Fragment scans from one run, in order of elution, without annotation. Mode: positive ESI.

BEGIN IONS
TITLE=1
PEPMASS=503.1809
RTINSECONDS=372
105.0315 14
149.0568 100
150.0602 11
193.0820 4
282.0776 5
END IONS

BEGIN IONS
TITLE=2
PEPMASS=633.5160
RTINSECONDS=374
97.0989 9
109.0991 9
111.1153 11
123.1144 9
141.1238 13
149.0574 60
155.1401 19
179.1397 11
227.1227 10
245.2213 17
253.2474 17
263.2309 31
279.2252 9
281.2418 70
282.2444 15
299.2520 100
300.2555 20
337.0969 17
END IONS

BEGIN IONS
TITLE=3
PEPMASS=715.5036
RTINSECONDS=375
99.0790 15
115.0717 12
117.0891 100
125.0929 7
157.0993 16
158.1017 9
175.1298 64
176.1328 7
233.1707 24
239.0790 9
240.0834 8
296.1443 7
337.1006 13
338.1041 8
399.0645 14
403.1969 8
403.2407 8
417.0775 8
END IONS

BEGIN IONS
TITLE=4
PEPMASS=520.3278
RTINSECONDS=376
105.0311 26
147.0411 4
149.0571 30
157.0802 13
163.0716 42
164.0759 7
184.0698 100
185.0776 6
215.0166 5
261.1048 18
305.0928 15
337.2632 4
403.1627 7
409.1186 9
517.2996 6
517.3718 5
518.2514 4
518.3118 4
END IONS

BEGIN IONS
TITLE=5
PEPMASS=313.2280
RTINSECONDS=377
105.0316 38
149.0565 100
150.0598 7
313.2280 13
END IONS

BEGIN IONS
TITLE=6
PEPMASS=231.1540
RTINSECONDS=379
73.0269 14
101.0214 100
102.0242 3
110.9745 6
128.9817 6
146.9936 8
156.9777 4
174.9865 6
192.9978 10
END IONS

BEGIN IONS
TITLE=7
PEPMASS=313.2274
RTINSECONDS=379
105.0312 35
149.0564 100
150.0607 5
293.2049 5
313.2281 19
END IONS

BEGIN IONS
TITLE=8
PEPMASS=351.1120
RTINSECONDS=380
85.1001 4
89.0575 4
105.0323 7
109.0635 3
119.0453 4
133.0827 8
149.0548 11
151.1092 3
195.1195 7
197.0064 8
215.0155 6
349.1478 3
349.1929 3
351.1112 100
END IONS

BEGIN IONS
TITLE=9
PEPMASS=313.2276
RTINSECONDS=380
105.0312 38
149.0563 100
150.0590 6
313.2275 17
END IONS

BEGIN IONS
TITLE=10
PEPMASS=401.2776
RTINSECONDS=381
105.0314 1
149.0570 1
163.0720 1
215.0192 1
271.0627 1
289.0732 1
345.1360 5
346.1382 1
401.2777 100
END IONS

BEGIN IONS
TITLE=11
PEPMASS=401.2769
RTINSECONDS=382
105.0312 2
149.0564 2
215.0172 1
271.0645 1
285.0608 1
289.0738 3
345.1349 9
346.1374 2
399.2973 1
401.2771 100
END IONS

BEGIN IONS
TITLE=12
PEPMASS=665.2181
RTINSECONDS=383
335.1217 3
335.2107 4
337.0958 78
338.0995 16
351.1113 100
352.1142 19
353.1169 3
663.4118 10
END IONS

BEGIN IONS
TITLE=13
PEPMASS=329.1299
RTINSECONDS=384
105.0313 26
119.0466 41
149.0563 100
150.0592 3
163.0713 52
164.0741 5
END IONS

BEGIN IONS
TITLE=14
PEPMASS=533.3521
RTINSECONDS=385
81.0673 1
105.0301 1
113.0567 1
149.0563 19
150.0597 3
193.0809 3
233.0727 1
261.1017 1
263.0771 1
285.0566 1
323.0713 1
351.1345 1
501.3272 1
530.3366 1
531.3486 7
533.3530 100
END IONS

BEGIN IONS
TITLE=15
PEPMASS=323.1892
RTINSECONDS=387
109.0023 12
136.9960 100
138.0002 3
155.0060 13
211.0672 4
END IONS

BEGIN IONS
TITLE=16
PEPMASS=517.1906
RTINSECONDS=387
105.0308 11
149.0556 100
150.0591 11
193.0805 6
END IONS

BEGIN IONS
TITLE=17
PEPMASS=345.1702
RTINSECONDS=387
105.0305 44
106.0331 3
158.9776 2
163.0701 29
164.0755 3
210.9617 2
215.0381 9
228.9693 3
233.0483 15
234.0475 2
289.1091 56
290.1133 4
345.1708 100
END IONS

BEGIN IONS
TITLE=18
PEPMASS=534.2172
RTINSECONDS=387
105.0308 9
113.0565 3
149.0555 100
150.0587 11
193.0799 9
END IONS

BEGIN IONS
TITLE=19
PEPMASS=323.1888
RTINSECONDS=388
109.0017 11
136.9958 100
137.9992 4
155.0062 14
211.0669 4
END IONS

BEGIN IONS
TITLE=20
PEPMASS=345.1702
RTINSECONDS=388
81.0678 2
95.0485 2
105.0306 52
135.1140 2
158.9786 2
163.0706 39
164.0739 6
197.0071 2
210.9602 3
215.0371 12
228.9694 3
233.0484 18
289.1097 59
290.1094 5
341.0931 2
345.1706 100
END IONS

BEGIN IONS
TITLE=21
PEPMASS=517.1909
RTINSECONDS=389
105.0302 11
113.0558 3
149.0552 100
150.0595 11
193.0810 5
233.0715 8
515.3553 4
END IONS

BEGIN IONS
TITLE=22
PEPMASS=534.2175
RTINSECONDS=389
105.0309 11
113.0576 5
149.0557 100
150.0583 10
193.0795 9
351.1365 4
531.3472 11
532.3528 8
END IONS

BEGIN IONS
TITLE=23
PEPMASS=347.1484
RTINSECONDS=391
105.0285 6
106.0344 4
109.0992 5
149.0542 7
155.0625 25
160.9577 5
163.0720 10
178.9637 5
215.0146 8
217.0188 4
233.0806 5
235.0270 89
236.0323 5
247.0213 4
291.0891 100
292.0873 10
345.1733 5
347.1472 69
END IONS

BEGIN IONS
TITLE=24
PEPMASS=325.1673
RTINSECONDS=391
98.9812 43
110.9806 19
136.9963 7
138.9749 65
156.9850 100
213.0460 9
215.0160 4
END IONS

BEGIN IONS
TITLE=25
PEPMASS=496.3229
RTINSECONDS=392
86.0949 6
104.1040 23
124.9954 6
184.0675 100
185.0710 6
261.1017 13
313.2647 5
478.3121 4
496.3227 21
END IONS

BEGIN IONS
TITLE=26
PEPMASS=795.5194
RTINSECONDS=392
117.0882 1
227.1217 1
265.0892 1
339.2787 3
340.2804 1
377.2110 1
793.3840 1
793.4387 1
793.9485 1
795.5178 100
END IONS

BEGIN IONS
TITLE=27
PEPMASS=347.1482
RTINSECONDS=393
93.0666 6
105.0319 22
124.1102 6
136.0483 12
149.0571 8
155.0633 22
156.0657 5
163.0677 10
178.9658 5
178.9962 5
197.0038 9
215.0145 11
235.0271 100
249.0600 10
289.1079 8
291.0854 78
292.0929 9
347.1472 48
END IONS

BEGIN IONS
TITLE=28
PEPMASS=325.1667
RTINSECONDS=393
98.9811 45
110.9804 22
136.9957 8
138.9750 56
155.0051 5
156.9846 100
174.9962 3
197.0065 3
213.0452 5
215.0159 6
END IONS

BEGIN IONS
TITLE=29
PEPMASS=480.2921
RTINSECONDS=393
83.0837 7
95.0830 10
97.0975 4
105.0301 9
109.0989 6
121.0962 4
123.1146 3
133.0811 3
135.1113 5
149.0573 5
163.0689 7
233.0741 3
251.1201 4
265.2457 3
308.2833 5
339.2784 100
340.2827 28
341.2860 3
END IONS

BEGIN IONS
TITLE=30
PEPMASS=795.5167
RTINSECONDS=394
89.0563 1
117.0873 1
133.0818 2
177.1045 1
184.0703 1
339.2797 1
792.4481 1
792.5399 1
792.9465 1
793.4387 1
793.5006 1
795.5173 100
END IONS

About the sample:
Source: Homo sapiens
Instrument: maXis
Preparation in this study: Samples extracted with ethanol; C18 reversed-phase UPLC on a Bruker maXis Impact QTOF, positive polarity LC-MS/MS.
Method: C18 RP-UPLC maXis Impact positive mode
Material: oral cavity swab
Clinical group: healthy late preterm infant
Tags: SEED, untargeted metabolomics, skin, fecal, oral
